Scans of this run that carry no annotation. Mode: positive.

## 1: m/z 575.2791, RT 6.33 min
#m/e	Height
575.285	1000
455.336	103
573.352	90
495.319	71
239.086	51
427.297	50
209.100	49
572.450	46
261.104	44
238.067	42
411.151	42
267.159	41
284.199	41
378.229	41
573.391	41
167.106	40
238.089	40
391.185	40
543.387	40
572.413	40
111.083	39
407.280	39

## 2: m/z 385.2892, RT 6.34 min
#m/e	Height
385.293	1000
383.271	107
370.270	94
113.065	75
208.968	59
250.139	59
369.125	59
173.035	55
291.079	55
364.175	55
351.268	53
172.938	50
270.133	50
133.055	48
369.167	48
191.114	46
376.720	46
189.039	43
319.183	43
305.208	41
354.264	41
360.801	39

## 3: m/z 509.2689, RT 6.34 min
#m/e	Height
429.317	1000
509.270	348
430.323	300
431.323	179
507.313	146
199.123	135
99.080	121
117.072	117
266.109	114
337.206	114
385.296	114
111.083	110
175.074	110
385.256	110
435.337	110
507.202	110
97.104	106
327.207	106
272.094	103
465.236	103
279.079	99
394.160	99

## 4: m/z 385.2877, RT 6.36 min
#m/e	Height
385.292	1000
369.157	214
287.175	186
383.277	158
189.113	135
233.094	135
136.918	121
183.014	121
255.210	121
190.114	116
317.218	116
357.178	112
383.191	112
245.137	107
367.145	107
368.303	98
291.212	93
323.245	93
381.287	93
333.075	88
307.113	79
314.228	74

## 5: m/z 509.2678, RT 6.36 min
#m/e	Height
429.319	1000
507.303	345
430.322	320
507.332	296
345.240	204
431.328	180
437.201	170
133.102	151
324.262	151
378.062	151
83.047	146
325.346	146
385.287	146
429.494	141
443.167	141
183.122	136
261.191	136
421.067	136
127.147	131
263.187	131
276.298	131
275.204	126

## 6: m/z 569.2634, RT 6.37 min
#m/e	Height
569.268	1000
489.313	488
567.220	311
306.123	201
350.048	182
243.158	158
233.070	153
356.945	148
199.114	144
229.119	144
358.242	144
402.253	144
547.470	144
567.358	144
173.095	139
497.325	139
133.080	134
301.050	134
349.210	134
391.201	134
458.218	134
530.943	134

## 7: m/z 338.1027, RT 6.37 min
#m/e	Height
338.106	1000
316.669	562
109.108	474
320.280	474
290.247	404
321.232	368
336.215	316
331.065	281
140.897	263
125.096	246

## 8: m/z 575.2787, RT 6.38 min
#m/e	Height
575.283	1000
455.332	128
573.342	72
265.105	66
239.088	62
573.384	56
456.336	55
496.316	53
338.043	49
495.385	47
570.844	47
234.193	46
419.283	46
207.043	43
429.857	43
495.331	43
257.244	42
471.330	42
271.083	40
442.794	40
133.087	39
319.186	39

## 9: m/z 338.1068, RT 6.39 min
#m/e	Height
338.109	1000
105.071	729
328.194	687
309.141	646
97.098	583
241.082	562
246.195	562
195.035	542
259.093	542
316.144	500
323.176	500
141.161	479
207.097	479
321.207	416
293.131	396
137.053	375
336.186	354
336.233	333
191.246	271
322.293	271

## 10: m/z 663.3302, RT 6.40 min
#m/e	Height
663.335	1000
543.387	64
545.400	26
239.087	20
544.387	19
468.349	19
563.409	15
243.089	14
287.144	14
365.130	13
107.089	13
257.994	13
371.242	13
401.240	12
484.317	12
540.802	12
603.358	12
224.139	12
508.277	12
585.476	12
660.531	12
265.164	12

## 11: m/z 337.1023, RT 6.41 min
#m/e	Height
337.104	1000
123.987	263
335.222	254
279.235	246
166.124	237
335.177	237
143.110	212
321.135	195
170.974	161
301.056	153
321.356	153
219.202	144
137.135	127
197.157	51

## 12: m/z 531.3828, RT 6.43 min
#m/e	Height
531.381	1000
268.149	320
451.363	206
509.962	191
241.143	175
354.158	175
270.181	170
95.083	165
261.129	160
337.124	160
171.143	155
177.106	155
225.133	155
411.315	155
171.099	150
179.067	150
359.190	150
528.892	144
101.060	139
121.066	139
452.369	139
279.141	134

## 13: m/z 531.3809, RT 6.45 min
#m/e	Height
531.385	1000
529.352	155
89.065	111
439.961	82
451.358	82
319.161	77
264.840	75
267.202	75
445.249	72
511.320	72
194.130	68
337.235	68
418.252	68
509.033	68
411.312	65
117.096	63
381.365	63
403.226	63
528.775	63
401.257	60
450.331	60
452.383	60

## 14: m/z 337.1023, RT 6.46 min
#m/e	Height
337.102	1000
289.749	163
241.076	143
297.158	131
265.122	119
131.086	115
132.958	115
335.270	107
293.026	91
309.179	91
142.937	87
292.886	83
263.238	79
190.999	75
303.234	75
317.165	71
320.993	71
317.243	67
335.332	44
320.290	28
261.819	24

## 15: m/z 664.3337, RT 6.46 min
#m/e	Height
664.336	1000
543.388	636
544.389	301
619.318	213
584.387	176
662.398	167
407.255	163
184.075	155
337.107	155
340.156	146
499.353	146
440.308	142
365.127	138
389.233	134
121.099	130
189.126	130
105.069	125
307.097	125
268.006	121
281.072	121
322.060	121
462.259	121

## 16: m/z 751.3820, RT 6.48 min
#m/e	Height
751.390	1000
631.438	192
229.098	110
748.310	72
506.305	71
180.116	66
197.134	59
584.221	57
651.461	57
300.118	56
503.312	56
543.159	56
424.831	54
613.213	54
650.456	54
113.133	53
418.032	53
269.165	51
479.166	51
143.073	49
733.418	49
199.103	48

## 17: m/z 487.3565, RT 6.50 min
#m/e	Height
487.360	1000
485.347	97
407.339	70
133.089	64
217.147	61
178.132	60
485.293	58
253.257	57
377.242	57
257.228	52
261.139	52
199.137	51
336.993	51
355.186	51
173.074	49
350.693	48
484.274	48
209.059	46
188.103	45
255.175	45
89.061	43
232.134	43

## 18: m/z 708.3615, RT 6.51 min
#m/e	Height
708.364	1000
587.413	818
283.168	504
293.210	430
627.477	355
435.316	314
679.402	306
598.634	298
607.441	298
239.101	281
269.142	281
207.075	273
495.315	273
311.070	265
411.187	265
449.271	265
706.421	265
438.184	256
451.295	256
535.334	256
211.109	248
605.455	248

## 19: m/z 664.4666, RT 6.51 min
#m/e	Height
664.468	1000
543.387	397
309.125	299
662.475	259
662.272	236
544.387	230
379.275	195
236.218	190
161.136	184
315.182	184
177.096	178
279.225	178
301.164	178
344.197	178
519.324	178
239.083	161
239.147	161
473.354	161
214.135	155
283.116	155
365.133	155
282.315	149

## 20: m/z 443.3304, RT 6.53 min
#m/e	Height
443.333	1000
351.203	108
441.307	84
251.078	68
289.192	64
103.040	62
211.146	60
367.202	59
143.149	55
293.213	55
227.038	53
420.159	53
426.387	53
315.231	51
173.126	49
249.097	49
257.195	49
371.853	49
389.197	49
419.188	49
89.055	48
101.070	48

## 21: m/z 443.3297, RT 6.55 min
#m/e	Height
443.333	1000
441.315	103
336.193	52
207.134	50
289.150	49
331.151	46
333.307	46
143.066	43
365.388	43
423.677	43
123.081	42
413.285	42
109.087	41
283.172	41
109.102	39
265.252	39
305.245	39
363.317	39
398.215	38
251.075	37
99.104	35
165.170	35

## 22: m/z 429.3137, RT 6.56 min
#m/e	Height
429.317	1000
194.143	260
414.188	231
369.147	213
177.092	195
301.215	189
177.116	177
289.148	172
143.108	166
258.792	166
350.111	166
359.224	166
393.266	160
109.067	154
183.211	154
359.254	154
377.736	154
255.136	148
161.098	142
325.338	136
380.245	136
178.114	130

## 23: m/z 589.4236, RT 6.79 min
#m/e	Height
589.427	1000
367.149	101
399.332	90
311.256	87
277.100	84
351.248	84
558.785	79
427.210	76
463.137	76
351.842	73
252.870	70
275.091	70
587.744	70
173.116	67
336.259	67
160.122	65
233.076	65
287.191	62
349.288	62
365.128	62
509.336	62
313.272	59

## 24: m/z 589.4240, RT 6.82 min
#m/e	Height
589.427	1000
445.064	211
504.814	132
587.334	132
337.110	123
347.148	119
151.078	115
311.249	115
355.284	115
400.109	115
137.135	110
429.259	110
577.817	110
284.270	101
503.244	101
548.230	101
263.167	97
303.006	97
307.222	97
585.343	97
509.406	93
587.436	93

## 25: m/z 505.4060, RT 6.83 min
#m/e	Height
145.120	1000
146.126	333
502.380	317
289.233	211
176.135	206
225.154	189
161.063	144
165.084	144
299.063	144
145.146	139
309.234	139
488.042	139
271.250	133
318.194	133
115.066	122
315.292	117
361.292	117
226.954	111
307.214	111
318.240	111
458.272	111
298.801	106

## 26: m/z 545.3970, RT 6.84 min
#m/e	Height
545.402	1000
337.107	93
233.081	84
229.056	81
301.959	72
267.126	65
505.409	65
203.122	60
291.188	60
271.217	58
213.113	56
332.207	56
203.141	53
527.356	53
264.121	51
398.060	51
425.319	51
343.185	49
381.236	49
468.863	49
525.427	49
543.366	49

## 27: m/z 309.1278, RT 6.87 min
#m/e	Height
309.130	1000
307.224	193
245.081	45
125.096	43
219.209	41
175.132	40
168.908	35
129.924	34
243.096	30
293.200	30
307.181	30
229.170	27
250.835	27
307.124	26
277.216	21
200.857	19
268.300	18
269.318	18
218.149	8

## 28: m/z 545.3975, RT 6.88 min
#m/e	Height
545.402	1000
283.193	225
509.815	170
261.181	160
275.128	155
531.315	155
329.213	150
529.356	140
233.076	135
340.751	135
133.091	130
266.974	120
297.182	120
517.030	120
297.241	115
525.327	115
399.253	110
471.169	110
267.159	105
303.286	100
233.116	95
307.218	95

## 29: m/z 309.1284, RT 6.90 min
#m/e	Height
309.131	1000
307.225	131
85.105	33
307.111	33
307.153	31
211.164	30
157.018	28
219.083	25
262.225	25
287.202	24
220.875	23
292.250	23
266.285	22
151.093	21
276.875	21
265.146	18
277.220	17
192.906	16

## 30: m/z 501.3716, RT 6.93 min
#m/e	Height
501.378	1000
269.155	95
181.123	83
219.882	83
483.999	83
271.145	80
133.087	77
239.104	74
499.081	74
198.012	71
341.697	71
387.045	71
261.188	68
499.317	68
140.115	62
394.873	62
233.116	56
274.844	53
456.834	53
498.267	50
289.159	47
285.123	45

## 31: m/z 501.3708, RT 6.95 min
#m/e	Height
501.376	1000
187.048	151
234.071	141
265.171	137
499.232	132
377.218	127
460.223	127
498.378	122
267.048	117
340.714	117
368.742	117
443.263	117
435.046	112
499.312	107
421.373	102
445.181	102
481.391	102
466.262	98
478.555	93
109.100	88
221.067	83
277.133	78

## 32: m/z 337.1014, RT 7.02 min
#m/e	Height
337.106	1000
169.159	167
208.162	163
335.171	143
276.169	138
335.241	123
261.896	113
312.881	113
335.213	113
329.190	103
303.266	99
193.030	94
321.189	74
335.199	69
160.952	30

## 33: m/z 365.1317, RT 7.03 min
#m/e	Height
363.208	1000
323.155	596
339.171	558
325.296	519
246.949	481
155.032	442
237.159	442
344.160	442
116.982	423
300.988	365
335.201	327
245.044	173

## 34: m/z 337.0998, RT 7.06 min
#m/e	Height
337.104	1000
115.978	134
320.297	130
335.256	130
223.106	121
140.963	117
283.836	113
121.097	100
219.017	100
149.131	96
122.909	88
254.142	84
335.150	75
293.165	63
80.022	25

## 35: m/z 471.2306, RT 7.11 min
#m/e	Height
195.125	1000
151.098	695
404.251	695
391.340	678
435.973	610
89.059	593
219.171	525
439.206	525
427.314	492
341.226	475
97.102	424
314.218	424
92.973	407
168.125	407
202.988	407
177.106	390
275.184	390
391.370	356
363.245	339
376.202	339
463.249	339
315.030	322

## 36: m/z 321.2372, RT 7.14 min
#m/e	Height
321.240	1000
281.186	200
155.028	172
305.176	166
147.120	145
297.052	131
298.138	124

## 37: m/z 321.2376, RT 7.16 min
#m/e	Height
321.240	1000
302.944	208
179.142	160
275.095	146
305.138	146
311.200	132

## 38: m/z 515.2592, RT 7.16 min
#m/e	Height
515.261	1000
435.363	110
286.288	107
311.190	103
446.810	96
513.352	92
324.894	88
511.967	81
499.108	77
499.936	77
142.937	74
235.054	70
333.239	70
349.862	70
347.241	66
392.289	66
411.311	66
436.302	66
435.305	62
464.738	62
169.955	59
311.063	51

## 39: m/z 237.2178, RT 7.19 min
#m/e	Height
220.926	1000
111.079	931
137.142	721
149.126	721
151.149	721
136.139	698
170.990	675
174.995	651
123.122	628
163.071	605
156.893	558
219.213	558
81.068	535
189.003	512
135.116	489
177.170	419
181.176	209

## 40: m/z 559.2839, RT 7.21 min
#m/e	Height
559.289	1000
439.340	87
133.086	62
163.076	57
515.103	53
265.103	45
456.335	45
473.242	45
348.243	43
479.385	43
233.073	42
480.343	42
295.105	38
478.128	38
480.408	38
347.241	37
557.167	37
553.778	35
242.851	33
305.110	33
447.272	33
554.294	33

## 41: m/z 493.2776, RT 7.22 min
#m/e	Height
413.324	1000
414.326	229
282.208	143
414.386	139
218.923	135
479.402	135
414.284	120
359.304	105
255.239	102
281.242	102
358.188	98
143.120	94
209.088	94
219.203	94
283.179	94
490.160	90
288.959	83
491.007	83
223.097	75
253.073	75
267.185	71
449.249	71

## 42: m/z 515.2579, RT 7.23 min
#m/e	Height
515.263	1000
435.369	300
434.233	133
436.371	127
299.204	120
311.179	120
281.249	110
119.956	100
162.000	100
228.902	100
285.298	100
175.148	97
233.889	97
393.319	97
435.296	97
437.401	97
231.065	93
303.203	93
456.335	93
475.723	93
499.147	93
89.063	90

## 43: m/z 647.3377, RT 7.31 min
#m/e	Height
647.344	1000
527.392	306
528.406	190
337.109	151
643.894	144
287.023	127
243.121	113
336.183	109
155.107	106
260.959	106
416.283	102
299.187	95
487.141	95
529.395	95
338.107	85
485.318	85
483.386	81
575.259	81
363.112	77
631.144	77
287.161	74
317.222	74

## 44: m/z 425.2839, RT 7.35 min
#m/e	Height
425.286	1000
423.718	46
347.315	45
362.792	43
423.128	39
163.030	36
423.210	36
199.027	35
382.796	34
291.190	32
408.799	29
411.122	29
277.056	27
348.313	25
365.148	24
249.147	22
423.279	22
365.258	21
409.298	21
250.775	18

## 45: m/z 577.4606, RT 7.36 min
#m/e	Height
145.121	1000
289.230	241
501.368	181
146.127	177
223.085	155
510.115	147
127.113	134
189.115	129
461.920	129
526.367	125
538.956	125
574.360	125
317.008	116
371.101	116
496.440	116
575.358	112
309.133	108
144.091	103
263.131	99
295.112	99
480.403	99
321.238	95

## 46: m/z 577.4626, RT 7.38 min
#m/e	Height
145.122	1000
146.123	247
501.376	183
371.228	164
502.387	155
217.182	146
327.274	146
479.390	146
337.099	142
574.844	128
147.129	123
261.107	114
282.875	114
497.414	114
309.127	110
501.337	110
566.006	110
575.261	110
575.412	110
361.296	105
211.060	100
283.280	100

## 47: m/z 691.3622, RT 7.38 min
#m/e	Height
691.367	1000
571.419	337
436.189	179
247.058	173
611.468	168
112.089	158
384.139	128
688.553	128
689.413	128
591.431	122
653.446	122
283.116	117
301.254	117
335.099	112
590.461	112
309.127	107
687.450	107
589.426	102
590.103	102
540.169	97
559.318	97
597.874	97

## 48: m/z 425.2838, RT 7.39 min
#m/e	Height
425.288	1000
423.709	69
281.178	63
423.214	63
407.346	61
347.317	57
223.096	54
362.921	54
355.174	52
174.992	51
209.085	51
329.145	49
269.105	43
330.169	43
188.018	41
348.327	40
401.184	37
170.966	35
217.039	35
302.838	35
347.184	35
416.107	35

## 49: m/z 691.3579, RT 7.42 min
#m/e	Height
691.364	1000
571.420	380
239.140	184
653.763	184
572.406	179
299.006	173
515.249	168
340.819	162
337.215	151
497.984	140
619.770	129
197.218	123
446.255	117
573.428	117
611.414	117
283.107	112
336.739	112
687.379	106
689.244	101
312.760	95
687.457	95
330.972	84

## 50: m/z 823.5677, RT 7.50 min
#m/e	Height
823.577	1000
782.222	91
242.117	75
241.104	72
822.039	64
372.209	59
600.655	59
802.593	59
384.882	53
692.349	53
697.236	53
821.600	53
308.243	51
355.075	51
819.648	51
820.287	51
610.746	48
744.572	48
815.781	48
265.019	45
306.954	45
699.425	45

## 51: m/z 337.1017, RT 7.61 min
#m/e	Height
337.104	1000
335.259	149
225.116	83
301.206	77
285.181	74
319.290	69
212.201	66
116.017	63
335.186	63
299.136	54

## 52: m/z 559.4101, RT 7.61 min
#m/e	Height
559.417	1000
143.073	82
261.107	70
222.879	68
310.193	63
200.860	60
403.303	58
431.267	51
493.146	51
419.141	46
539.419	46
515.257	43
556.998	43
309.127	39
557.398	31
301.208	29
491.229	27
393.232	24
483.968	19

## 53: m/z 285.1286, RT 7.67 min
#m/e	Height
285.129	1000
113.059	611
184.026	343
240.878	250
268.225	241
283.257	194
281.901	176
230.895	148
184.085	139
228.107	139
279.908	139
268.913	130

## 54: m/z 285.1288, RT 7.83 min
#m/e	Height
285.129	1000
113.060	469
242.900	319
256.873	319
265.247	310
233.909	257
243.888	230
97.118	195
279.906	195
266.264	186
238.882	177
283.233	177
261.886	159
262.896	159
283.149	159
223.165	150
283.038	150
283.186	150
243.257	133
240.226	124
281.900	71

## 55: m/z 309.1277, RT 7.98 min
#m/e	Height
309.131	1000
98.099	46
220.881	43
184.889	41
258.862	41
215.059	39
232.080	33
264.856	33
291.191	29
268.313	26
176.944	21
244.007	15

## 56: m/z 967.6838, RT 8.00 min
#m/e	Height
967.693	1000
173.156	166
458.294	161
271.021	144
394.315	144
251.186	135
601.424	135
671.417	126
263.210	121
963.728	121
742.311	108
505.280	103
722.628	99
871.626	99
559.615	94
922.007	94
587.480	90
909.559	90
951.497	90
538.722	85
768.274	85
797.561	85

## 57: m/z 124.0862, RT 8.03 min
#m/e	Height
124.086	1000
116.960	134

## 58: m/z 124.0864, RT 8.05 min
#m/e	Height
124.087	1000
79.056	164

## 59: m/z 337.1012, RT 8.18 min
#m/e	Height
337.104	1000
184.894	96
267.162	75
335.202	75
115.109	72
335.188	58
292.065	46
318.855	46
277.100	38
334.090	32

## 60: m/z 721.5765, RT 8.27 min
#m/e	Height
145.122	1000
289.243	397
621.420	341
447.292	294
159.123	286
101.094	278
117.089	270
146.125	270
285.214	262
361.291	262
448.288	262
217.241	230
185.892	222
190.872	222
719.739	214
538.744	198
217.179	190
112.074	182
445.275	182
331.198	175
390.252	175
438.292	175

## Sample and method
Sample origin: Homo sapiens
Instrument: maXis
Study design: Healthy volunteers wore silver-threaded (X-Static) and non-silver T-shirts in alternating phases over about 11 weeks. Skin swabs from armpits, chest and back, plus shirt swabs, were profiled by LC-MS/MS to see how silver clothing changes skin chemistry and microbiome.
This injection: method: reverse phase C18, positive ESI, Maxis Impact II; clinical group: healthy; time: Week 4; material: skin swab, chest
Data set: Lululemon clothes study
Repository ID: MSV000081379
